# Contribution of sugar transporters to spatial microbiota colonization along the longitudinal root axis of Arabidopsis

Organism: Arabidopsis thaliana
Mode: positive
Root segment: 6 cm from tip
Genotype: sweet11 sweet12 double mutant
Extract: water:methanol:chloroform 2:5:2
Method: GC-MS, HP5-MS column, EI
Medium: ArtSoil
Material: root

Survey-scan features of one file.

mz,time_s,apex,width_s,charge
355.1,1094,1.1e4,2,1
318.1,1113,1.4e4,2,1
204.1,1140,1.9e4,2,-
361.2,1146,2.6e4,2,1
172.1,1146,1.3e4,2,1
73.1,1146,3.3e4,3,1
217.1,1146,2.1e4,2,1
221.1,1147,1.9e4,2,1
355.1,1148,2.7e4,2,1
281.0,1148,1.9e4,2,1
429.1,1148,1.2e4,2,-
186.1,1171,2.8e4,2,1
217.1,1197,3.4e5,2,1
73.1,1197,2.7e5,2,1
147.1,1197,1.7e5,2,1
169.0,1197,1.1e5,2,1
103.0,1197,8.0e4,2,1
129.0,1197,7.8e4,2,1
243.1,1197,7.5e4,2,1
191.1,1197,5.4e4,2,1
230.1,1197,2.9e4,2,-
257.1,1197,2.2e4,2,1
117.0,1197,2.0e4,2,1
157.0,1197,1.9e4,2,1
231.1,1197,1.8e4,2,-
305.1,1197,1.4e4,2,-
143.0,1197,1.3e4,2,1
155.0,1197,1.3e4,2,-
203.1,1197,1.2e4,2,-
361.2,1198,1.0e6,2,1
437.2,1198,1.6e5,2,1
271.1,1198,1.3e5,2,1
451.2,1198,6.8e4,2,1
319.1,1198,5.9e4,2,-
221.1,1198,4.4e4,2,1
204.1,1198,3.7e4,2,-
331.1,1198,3.1e4,2,1
205.1,1198,3.0e4,2,-
281.0,1198,3.0e4,2,1
189.0,1198,2.4e4,2,-
320.2,1198,2.3e4,2,-
133.0,1198,2.1e4,2,1
229.1,1198,2.1e4,2,-
259.1,1198,1.3e4,2,1
321.1,1198,1.1e4,2,1
355.1,1198,4.1e4,2,1
429.1,1198,3.1e4,2,1
295.1,1198,1.2e4,2,1
239.2,1201,1.3e4,2,1
239.2,1206,1.7e4,2,1
185.1,1234,3.9e4,2,1
361.2,1235,1.8e4,2,1
204.1,1240,1.9e4,2,-
361.2,1240,1.4e4,2,1
221.1,1244,3.4e4,2,1
355.1,1244,3.1e4,2,1
73.1,1244,3.0e4,3,-
281.0,1244,3.0e4,2,1
429.1,1244,2.5e4,2,-
430.1,1244,1.2e4,2,-
361.2,1256,1.1e4,2,1
267.2,1267,1.9e4,2,1
201.1,1271,1.2e4,3,1
267.2,1272,2.2e4,3,-
148.0,1273,1.8e4,3,-
204.1,1284,3.6e4,2,1
239.1,1284,1.8e4,1,1
221.1,1288,3.0e4,2,1
281.0,1288,3.3e4,2,1
355.1,1288,3.1e4,2,1
429.1,1288,2.1e4,2,-
295.1,1288,1.1e4,2,1
204.1,1297,6.2e4,2,1
217.1,1297,2.6e4,3,-
191.0,1297,1.9e4,3,1
73.1,1317,5.8e4,2,1
324.2,1317,4.7e4,2,1
217.1,1317,4.3e4,2,1
361.2,1317,4.2e4,2,1
129.0,1317,1.5e4,2,-
169.1,1317,1.5e4,2,1
271.1,1317,1.4e4,2,1
103.0,1317,1.3e4,2,1
243.1,1317,1.3e4,2,1
204.1,1320,1.1e5,2,1
191.0,1320,2.4e4,2,1
355.1,1329,3.1e4,2,1
221.1,1329,3.1e4,2,1
429.1,1329,2.0e4,2,1
295.1,1329,1.1e4,2,1
282.0,1329,1.1e4,3,-
361.2,1331,1.6e4,2,1
221.1,1373,2.1e4,2,1
355.1,1373,2.0e4,2,1
429.1,1373,1.4e4,3,1
297.1,1383,1.3e4,2,1
129.0,1399,1.4e4,2,-
343.3,1399,1.2e4,2,1
129.0,1411,2.0e4,2,-
83.1,1411,2.4e4,2,1
